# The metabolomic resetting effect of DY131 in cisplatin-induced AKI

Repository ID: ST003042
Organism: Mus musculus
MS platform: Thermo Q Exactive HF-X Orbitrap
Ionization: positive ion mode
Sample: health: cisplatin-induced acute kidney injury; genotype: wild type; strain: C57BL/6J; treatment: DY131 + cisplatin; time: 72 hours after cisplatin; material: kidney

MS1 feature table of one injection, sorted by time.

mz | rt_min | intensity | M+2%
218.1 | 7.73 | 1.8e4 | -
327.1 | 7.73 | 1.7e4 | -
212.0 | 7.74 | 3.7e5 | -
363.1 | 7.74 | 2.4e5 | -
192.0 | 7.74 | 7.4e4 | -
423.0 | 7.74 | 6.3e4 | -
80.0 | 7.74 | 3.8e4 | -
465.1 | 7.74 | 3.5e4 | -
306.0 | 7.74 | 2.7e4 | -
302.2 | 7.74 | 2.7e4 | -
177.1 | 7.74 | 2.6e4 | -
326.2 | 7.74 | 1.5e4 | -
273.1 | 7.76 | 7.7e4 | -
202.1 | 7.76 | 7.5e4 | -
300.1 | 7.76 | 7.0e4 | -
213.0 | 7.76 | 6.4e4 | -
74.0 | 7.76 | 3.9e4 | -
299.2 | 7.76 | 3.2e4 | -
398.1 | 7.76 | 1.4e4 | -
186.1 | 7.78 | 3.8e5 | -
144.1 | 7.78 | 1.8e5 | -
288.3 | 7.78 | 1.6e5 | -
210.0 | 7.78 | 5.4e4 | -
178.1 | 7.78 | 2.9e4 | -
243.1 | 7.78 | 2.5e4 | -
179.1 | 7.78 | 1.8e4 | -
309.2 | 7.78 | 1.2e4 | -
405.0 | 7.79 | 3.3e5 | 10
371.0 | 7.79 | 2.1e5 | -
697.1 | 7.79 | 1.8e5 | -
584.1 | 7.79 | 1.0e5 | -
322.0 | 7.79 | 9.3e4 | -
380.1 | 7.79 | 5.4e4 | -
236.1 | 7.79 | 4.4e4 | -
324.2 | 7.79 | 3.5e4 | -
589.1 | 7.79 | 3.4e4 | -
719.1 | 7.79 | 3.1e4 | -
390.2 | 7.79 | 2.8e4 | -
384.1 | 7.79 | 2.7e4 | -
314.1 | 7.79 | 2.5e4 | -
207.0 | 7.79 | 2.5e4 | -
672.1 | 7.79 | 2.2e4 | -
312.1 | 7.79 | 1.6e4 | -
72.0 | 7.79 | 1.3e4 | -
478.1 | 7.81 | 7.7e4 | -
387.0 | 7.81 | 4.0e4 | -
396.1 | 7.81 | 3.5e4 | -
107.1 | 7.81 | 2.4e4 | -
280.1 | 7.81 | 1.9e4 | -
447.1 | 7.82 | 2.0e5 | -
228.0 | 7.82 | 8.1e4 | -
209.2 | 7.82 | 4.2e4 | -
289.2 | 7.82 | 3.7e4 | -
199.2 | 7.82 | 3.5e4 | -
74.1 | 7.82 | 3.1e4 | -
227.2 | 7.82 | 2.8e4 | -
207.2 | 7.82 | 2.5e4 | -
688.2 | 7.82 | 2.5e4 | -
135.1 | 7.82 | 1.2e4 | -
422.0 | 7.84 | 6.5e4 | -
337.1 | 7.84 | 6.0e4 | -
428.2 | 7.84 | 5.9e4 | -
427.0 | 7.84 | 4.5e4 | -
296.2 | 7.84 | 3.8e4 | -
177.1 | 7.84 | 3.0e4 | -
181.2 | 7.84 | 2.9e4 | -
293.1 | 7.84 | 2.3e4 | -
81.0 | 7.84 | 2.3e4 | -
277.1 | 7.85 | 2.9e5 | -
313.0 | 7.85 | 2.8e5 | -
270.1 | 7.85 | 7.4e4 | -
315.1 | 7.85 | 7.1e4 | -
328.2 | 7.85 | 2.9e4 | -
195.1 | 7.85 | 2.2e4 | -
363.2 | 7.85 | 2.0e4 | -
302.1 | 7.87 | 3.9e5 | -
341.0 | 7.87 | 1.6e5 | -
233.0 | 7.87 | 1.2e5 | -
266.0 | 7.87 | 7.7e4 | -
214.1 | 7.87 | 2.8e4 | -
457.3 | 7.87 | 2.0e4 | -
505.2 | 7.89 | 5.0e4 | -
480.2 | 7.89 | 1.0e4 | -
469.1 | 7.90 | 3.8e4 | -
176.0 | 7.92 | 1.9e5 | -
281.0 | 7.92 | 9.4e4 | -
486.1 | 7.92 | 7.4e4 | -
304.2 | 7.92 | 5.0e4 | -
416.9 | 7.92 | 3.5e4 | -
663.1 | 7.92 | 3.4e4 | -
373.9 | 7.92 | 2.8e4 | -
460.7 | 7.92 | 2.1e4 | -
431.1 | 7.92 | 1.8e4 | -
420.9 | 7.92 | 1.5e4 | -
540.2 | 7.92 | 1.4e4 | -
303.0 | 7.93 | 3.8e4 | -
201.0 | 7.93 | 3.6e4 | -
295.1 | 7.93 | 3.3e4 | -
815.1 | 7.93 | 3.1e4 | -
438.8 | 7.93 | 2.3e4 | -
203.0 | 7.93 | 1.5e4 | -
414.9 | 7.93 | 1.3e4 | -
257.1 | 7.93 | 1.3e4 | -
531.0 | 7.93 | 1.2e4 | -
431.2 | 7.95 | 6.0e4 | -
260.0 | 7.95 | 2.6e4 | -
631.1 | 7.97 | 3.5e5 | -
274.1 | 7.97 | 1.2e5 | -
434.1 | 7.97 | 3.2e4 | -
290.1 | 7.97 | 3.0e4 | -
372.1 | 7.97 | 2.9e4 | -
298.1 | 7.97 | 2.1e4 | -
430.9 | 7.97 | 1.8e4 | -
330.1 | 7.97 | 1.5e4 | -
294.2 | 7.97 | 1.2e4 | -
305.1 | 7.98 | 3.0e5 | -
299.1 | 7.98 | 4.7e4 | -
74.1 | 7.98 | 3.5e4 | -
317.0 | 7.98 | 2.8e4 | -
198.1 | 7.98 | 2.0e4 | -
242.0 | 8.00 | 2.7e5 | -
276.1 | 8.00 | 5.6e4 | -
450.0 | 8.00 | 2.6e4 | -
415.0 | 8.00 | 1.9e4 | -
269.1 | 8.00 | 1.4e4 | -
253.1 | 8.03 | 3.1e5 | -
380.1 | 8.03 | 1.1e5 | -
291.1 | 8.03 | 7.4e4 | -
217.1 | 8.03 | 2.4e4 | -
119.1 | 8.03 | 2.2e4 | -
280.2 | 8.03 | 1.8e4 | -
210.1 | 8.03 | 1.6e4 | -
537.2 | 8.03 | 1.1e4 | -
362.1 | 8.04 | 7.2e4 | -
300.0 | 8.04 | 2.0e4 | -
503.0 | 8.04 | 1.6e4 | -
155.0 | 8.06 | 3.9e5 | -
148.1 | 8.06 | 2.2e5 | -
364.1 | 8.06 | 2.2e5 | -
346.1 | 8.06 | 2.0e5 | -
387.1 | 8.06 | 1.1e5 | -
260.1 | 8.06 | 5.9e4 | -
212.2 | 8.06 | 4.6e4 | -
244.0 | 8.06 | 4.4e4 | -
487.1 | 8.06 | 3.8e4 | -
199.2 | 8.06 | 3.4e4 | -
490.1 | 8.06 | 1.5e4 | -
327.1 | 8.07 | 1.7e5 | -
424.1 | 8.07 | 1.4e5 | -
367.0 | 8.07 | 9.8e4 | -
236.1 | 8.07 | 4.8e4 | -
332.2 | 8.07 | 4.6e4 | -
183.1 | 8.07 | 4.6e4 | -
565.1 | 8.07 | 4.4e4 | -
209.2 | 8.07 | 3.8e4 | -
589.0 | 8.07 | 3.8e4 | -
446.0 | 8.07 | 2.8e4 | -
329.1 | 8.07 | 2.7e4 | -
505.1 | 8.07 | 2.6e4 | -
258.1 | 8.09 | 3.4e5 | -
288.3 | 8.09 | 2.1e5 | -
164.0 | 8.09 | 2.0e5 | -
530.8 | 8.09 | 1.5e5 | -
256.3 | 8.09 | 8.0e4 | -
220.0 | 8.09 | 7.1e4 | -
219.0 | 8.09 | 5.8e4 | -
304.1 | 8.09 | 3.8e4 | -
72.1 | 8.09 | 1.1e4 | -
334.1 | 8.11 | 1.3e5 | -
389.1 | 8.11 | 6.0e4 | -
320.1 | 8.11 | 4.7e4 | -
561.2 | 8.11 | 4.5e4 | -
240.0 | 8.11 | 3.3e4 | -
444.0 | 8.11 | 2.9e4 | -
179.1 | 8.11 | 1.8e4 | -
318.2 | 8.11 | 1.3e4 | -
312.1 | 8.11 | 1.2e4 | -
335.1 | 8.12 | 3.0e5 | -
290.1 | 8.12 | 2.4e5 | -
321.1 | 8.12 | 1.1e5 | -
260.1 | 8.12 | 3.0e4 | -
470.2 | 8.12 | 2.3e4 | -
261.0 | 8.12 | 2.2e4 | -
202.1 | 8.12 | 1.6e4 | -
263.1 | 8.14 | 1.7e5 | -
354.2 | 8.14 | 6.2e4 | -
423.0 | 8.14 | 1.8e4 | -
408.2 | 8.14 | 1.3e4 | -
856.1 | 8.15 | 3.4e4 | -
380.1 | 8.15 | 2.0e4 | -
309.2 | 8.15 | 1.7e4 | -
311.2 | 8.15 | 1.6e4 | -
292.1 | 8.17 | 4.1e5 | -
159.1 | 8.17 | 5.4e4 | -
115.1 | 8.17 | 2.4e4 | -
188.9 | 8.17 | 1.8e4 | -
243.1 | 8.18 | 2.6e4 | -
193.0 | 8.18 | 1.5e4 | -
139.1 | 8.20 | 5.0e4 | -
405.1 | 8.20 | 1.9e4 | -
443.0 | 8.22 | 4.4e4 | -
272.1 | 8.23 | 2.8e5 | -
425.0 | 8.23 | 1.2e5 | -
221.0 | 8.23 | 2.7e4 | -
370.1 | 8.25 | 1.8e5 | -
399.1 | 8.25 | 1.3e5 | -
276.2 | 8.25 | 1.1e5 | -
86.1 | 8.26 | 3.1e5 | -
605.3 | 8.26 | 1.5e5 | -
605.8 | 8.26 | 9.6e4 | -
198.1 | 8.28 | 9.0e4 | -
258.1 | 8.29 | 4.2e5 | -
240.1 | 8.29 | 3.0e5 | -
99.0 | 8.29 | 2.6e5 | -
427.1 | 8.29 | 1.7e5 | -
140.0 | 8.29 | 1.5e5 | -
264.0 | 8.29 | 1.4e5 | -
366.1 | 8.29 | 1.2e5 | -
225.2 | 8.29 | 1.1e5 | -
337.1 | 8.29 | 6.4e4 | -
284.2 | 8.29 | 6.2e4 | -
325.1 | 8.29 | 5.9e4 | -
329.1 | 8.29 | 4.5e4 | -
166.0 | 8.31 | 2.6e5 | -
389.1 | 8.31 | 1.5e5 | -
340.0 | 8.31 | 1.3e5 | -
381.0 | 8.31 | 1.1e5 | -
151.1 | 8.31 | 3.5e4 | -
183.4 | 8.32 | 3.3e5 | -
319.2 | 8.32 | 1.4e5 | -
342.0 | 8.32 | 9.2e4 | -
263.1 | 8.34 | 1.7e5 | -
261.0 | 8.34 | 9.5e4 | -
236.1 | 8.34 | 6.5e4 | -
219.0 | 8.34 | 4.8e4 | -
326.1 | 8.34 | 3.5e4 | -
405.0 | 8.35 | 1.3e5 | -
238.1 | 8.35 | 1.2e5 | -
139.1 | 8.35 | 5.4e4 | -
199.2 | 8.35 | 3.9e4 | -
160.1 | 8.37 | 5.3e4 | -
324.1 | 8.37 | 3.4e4 | -
335.1 | 8.37 | 2.9e4 | -
378.1 | 8.39 | 1.2e5 | -
255.1 | 8.39 | 6.9e4 | -
816.1 | 8.39 | 6.5e4 | -
274.2 | 8.40 | 7.9e4 | -
292.0 | 8.42 | 6.8e4 | -
304.2 | 8.43 | 4.0e5 | -
256.3 | 8.43 | 5.0e4 | -
203.0 | 8.43 | 4.0e4 | -
272.1 | 8.43 | 2.6e4 | -
298.2 | 8.45 | 3.4e4 | -
550.0 | 8.46 | 1.4e5 | -
508.0 | 8.46 | 9.0e4 | -
256.1 | 8.48 | 2.0e5 | -
173.1 | 8.48 | 2.8e4 | -
280.2 | 8.48 | 2.7e4 | -
332.1 | 8.48 | 1.9e4 | -
694.7 | 8.49 | 6.7e4 | -
254.0 | 8.49 | 5.8e4 | -
80.0 | 8.49 | 4.2e4 | -
353.2 | 8.49 | 2.9e4 | -
105.1 | 8.49 | 2.3e4 | -
288.3 | 8.51 | 1.9e5 | -
276.1 | 8.51 | 1.4e5 | -
237.1 | 8.51 | 6.9e4 | -
428.0 | 8.51 | 6.4e4 | -
695.4 | 8.51 | 5.6e4 | -
425.0 | 8.51 | 5.6e4 | -
195.1 | 8.51 | 3.7e4 | -
150.1 | 8.51 | 3.5e4 | -
316.2 | 8.51 | 3.1e4 | -
349.1 | 8.51 | 2.4e4 | -
119.1 | 8.51 | 1.8e4 | -
82.1 | 8.51 | 1.5e4 | -
345.1 | 8.53 | 3.4e5 | -
379.0 | 8.53 | 7.0e4 | -
259.1 | 8.53 | 2.6e4 | -
200.1 | 8.53 | 2.3e4 | -
107.1 | 8.53 | 2.1e4 | -
223.1 | 8.54 | 9.6e4 | -
893.8 | 8.56 | 6.2e4 | -
464.1 | 8.56 | 4.7e4 | -
263.0 | 8.56 | 2.6e4 | -
134.1 | 8.56 | 2.0e4 | -
260.0 | 8.57 | 2.6e4 | -
221.1 | 8.57 | 2.0e4 | -
619.0 | 8.59 | 6.8e4 | -
391.1 | 8.59 | 1.6e4 | -
412.1 | 8.59 | 1.2e4 | -
566.0 | 8.61 | 9.7e4 | -
394.1 | 8.61 | 7.7e4 | -
955.8 | 8.61 | 6.5e4 | -
209.2 | 8.61 | 4.0e4 | -
458.0 | 8.61 | 3.8e4 | -
215.1 | 8.61 | 1.5e4 | -
336.1 | 8.61 | 1.3e4 | -
218.1 | 8.61 | 1.0e4 | -
363.1 | 8.62 | 1.1e5 | -
955.5 | 8.62 | 6.6e4 | -
474.8 | 8.62 | 4.3e4 | -
361.1 | 8.62 | 3.7e4 | -
277.1 | 8.62 | 2.9e4 | -
956.1 | 8.62 | 2.7e4 | -
299.2 | 8.62 | 1.4e4 | -
279.1 | 8.62 | 1.3e4 | -
298.1 | 8.62 | 8.8e3 | -
189.1 | 8.65 | 6.1e4 | -
300.1 | 8.67 | 8.2e3 | -
307.1 | 8.67 | 6.7e3 | -
189.1 | 8.69 | 1.1e5 | -
285.1 | 8.69 | 8.6e4 | -
318.1 | 8.69 | 8.8e3 | -
165.0 | 8.70 | 2.2e5 | -
375.2 | 8.70 | 1.8e5 | -
1037.2 | 8.70 | 8.7e4 | -
1036.8 | 8.70 | 7.2e4 | -
1036.5 | 8.70 | 4.2e4 | -
91.1 | 8.70 | 2.3e4 | -
263.0 | 8.70 | 1.9e4 | -
948.5 | 8.72 | 2.9e5 | -
948.2 | 8.72 | 2.3e5 | -
141.1 | 8.72 | 1.3e5 | -
205.2 | 8.72 | 1.2e5 | -
133.1 | 8.72 | 7.1e4 | -
253.2 | 8.72 | 1.1e4 | -
83.1 | 8.73 | 2.0e5 | -
948.7 | 8.73 | 1.8e5 | -
948.0 | 8.73 | 1.3e5 | -
949.0 | 8.73 | 1.2e5 | -
991.0 | 8.73 | 3.2e4 | -
196.1 | 8.73 | 1.2e4 | -
209.2 | 8.75 | 5.1e4 | -
300.8 | 8.75 | 1.7e4 | -
279.1 | 8.75 | 1.0e4 | -
484.3 | 8.76 | 3.2e5 | -
225.2 | 8.76 | 8.2e4 | -
162.1 | 8.76 | 5.0e4 | -
159.1 | 8.76 | 3.7e4 | -
673.8 | 8.76 | 1.9e4 | -
292.1 | 8.76 | 1.7e4 | -
134.1 | 8.76 | 1.4e4 | -
664.8 | 8.78 | 1.7e5 | -
673.3 | 8.78 | 3.4e4 | -
201.0 | 8.78 | 2.0e4 | -
178.1 | 8.78 | 1.3e4 | -
665.3 | 8.80 | 1.1e5 | -
200.1 | 8.80 | 4.1e4 | -
381.7 | 8.80 | 3.8e4 | -
309.2 | 8.80 | 2.0e4 | -
221.1 | 8.80 | 1.8e4 | -
311.2 | 8.80 | 1.6e4 | -
292.2 | 8.80 | 1.5e4 | -
338.2 | 8.80 | 1.0e4 | -
157.1 | 8.81 | 7.5e4 | -
320.2 | 8.81 | 4.9e4 | -
155.1 | 8.81 | 3.4e4 | -
145.1 | 8.81 | 2.1e4 | -
302.9 | 8.81 | 1.6e4 | -
214.1 | 8.81 | 1.2e4 | -
305.1 | 8.81 | 1.1e4 | -
420.3 | 8.81 | 1.0e4 | -
158.1 | 8.83 | 1.2e5 | -
279.7 | 8.83 | 4.9e4 | -
244.2 | 8.83 | 2.4e4 | -
179.1 | 8.83 | 1.6e4 | -
299.2 | 8.83 | 1.3e4 | -
328.7 | 8.84 | 2.4e5 | -
237.2 | 8.84 | 7.6e4 | -
197.1 | 8.84 | 6.1e4 | -
329.2 | 8.84 | 5.6e4 | -
127.1 | 8.84 | 5.4e4 | -
80.0 | 8.84 | 3.7e4 | -
165.0 | 8.86 | 2.2e5 | -
225.2 | 8.86 | 8.6e4 | -
828.0 | 8.86 | 3.5e4 | -
281.2 | 8.86 | 1.3e4 | -
288.3 | 8.88 | 1.9e5 | -
191.1 | 8.88 | 9.7e4 | -
279.1 | 8.88 | 1.3e4 | -
200.1 | 8.89 | 3.8e4 | -
161.1 | 8.89 | 2.9e4 | -
508.0 | 8.89 | 1.5e4 | -
301.2 | 8.91 | 9.3e4 | -
255.1 | 8.91 | 1.5e4 | -
153.1 | 8.92 | 8.7e4 | -
225.2 | 8.94 | 8.2e4 | -
209.1 | 8.94 | 6.6e4 | -
289.3 | 8.94 | 3.5e4 | -
359.1 | 8.94 | 2.5e4 | -
278.9 | 8.95 | 2.2e4 | -
221.1 | 8.95 | 1.6e4 | -
190.1 | 8.97 | 1.4e5 | -
878.8 | 8.97 | 7.1e4 | -
976.2 | 8.97 | 6.6e4 | -
879.0 | 8.97 | 5.1e4 | -
976.0 | 8.97 | 4.3e4 | -
891.4 | 8.97 | 4.2e4 | -
878.5 | 8.97 | 2.7e4 | -
